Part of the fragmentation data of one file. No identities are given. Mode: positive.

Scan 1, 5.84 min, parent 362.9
strong (>30%): 272.0 273.0 281.0
medium (5-30%): 281.6 326.9 344.0 345.1 352.9
weak (<5%): 332.0

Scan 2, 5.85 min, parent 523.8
strong (>30%): 325.9 353.0 434.0 443.1 487.4 487.9 505.1 506.0
medium (5-30%): 180.9 182.1 272.2 298.3 300.9 324.9 343.1 344.1 353.7 362.1 365.1 376.0 407.1 432.6 433.2 462.5 463.9 486.8 504.2 507.1

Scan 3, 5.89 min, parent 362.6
strong (>30%): 272.0 272.9 281.0
medium (5-30%): 230.9 243.1 279.9 280.5 281.6 326.9 343.1 344.1 345.1 353.1
weak (<5%): 244.0 249.1 316.0

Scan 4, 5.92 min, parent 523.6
strong (>30%): 324.9 352.9 434.0 443.1 486.4 487.0 487.7 504.2 505.2 506.1
medium (5-30%): 181.0 272.1 325.9 342.2 343.0 351.8 354.1 361.0 362.1 365.1 376.1 407.0 423.1 432.5 433.1 462.9 477.0 494.0

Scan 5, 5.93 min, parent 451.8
strong (>30%): 362.0
medium (5-30%): 279.3 288.1 289.0 334.0 369.8 383.0 390.9 404.9 406.1 407.0 414.0 432.2 433.1 434.1
weak (<5%): 291.2 319.2 360.9 365.0 393.1 422.5

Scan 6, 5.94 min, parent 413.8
strong (>30%): 301.0 353.0 366.9 384.9 394.9 396.0
medium (5-30%): 205.1 233.1 250.8 277.9 281.0 293.0 296.1 302.1 306.9 323.0 324.0 338.0 349.0 354.0 368.0 369.2 376.9 383.7 384.2 397.1 404.1 405.0

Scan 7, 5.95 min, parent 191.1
strong (>30%): 173.0
medium (5-30%): 62.0 122.9 129.9 144.0 144.9 149.8 171.9 174.0

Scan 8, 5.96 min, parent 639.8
strong (>30%): 351.2 365.2 383.3 621.3 622.4
medium (5-30%): 333.3 347.1 352.2 366.2 369.1 379.2 384.3 527.0 620.3
weak (<5%): 370.2

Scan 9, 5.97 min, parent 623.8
strong (>30%): 351.2 605.3 606.3
medium (5-30%): 229.0 281.0 324.9 337.2 341.2 352.2 365.1 369.2 395.1 443.1 444.1 451.6 452.4 477.1 494.0 502.9 506.3 508.2 523.1 533.1 563.2 577.2 578.2 581.3 604.2

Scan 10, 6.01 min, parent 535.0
strong (>30%): 191.9 362.4 516.1 517.1
medium (5-30%): 174.0 190.9 312.9 332.1 354.1 363.3 365.1 414.1 415.1 419.0 443.6 444.2 445.1 454.1 463.2 473.9 475.1 488.0 489.1 490.3 491.2 498.1 504.2 515.3

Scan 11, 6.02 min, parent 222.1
strong (>30%): 104.0 174.9 203.0 204.0
medium (5-30%): 104.9 134.0 135.0 137.0 149.1 153.1 161.0 163.0 165.1 176.0 177.0 178.0 179.0 179.9 180.9 184.3 192.8 194.0 198.9 205.0 209.1 209.8 212.2
weak (<5%): 213.7

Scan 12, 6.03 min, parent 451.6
strong (>30%): 362.0
medium (5-30%): 288.0 288.9 361.0 365.1 382.1 383.0 403.9 405.0 406.1 414.0 432.1 433.2 434.0
weak (<5%): 322.9 366.0 407.1 415.1

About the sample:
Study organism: Data from multiple bacteria
MS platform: LTQ FT
Preparation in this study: Direct infusion of bacterial extracts or nanoDESI-MS/MS sampling from agar cultures on LTQ FT instrument.
Sample: medium: ISP2 agar; method: nanoDESI-MS/MS direct sampling
Dataset: Molecular networking as a dereplication strategy -Figure 4
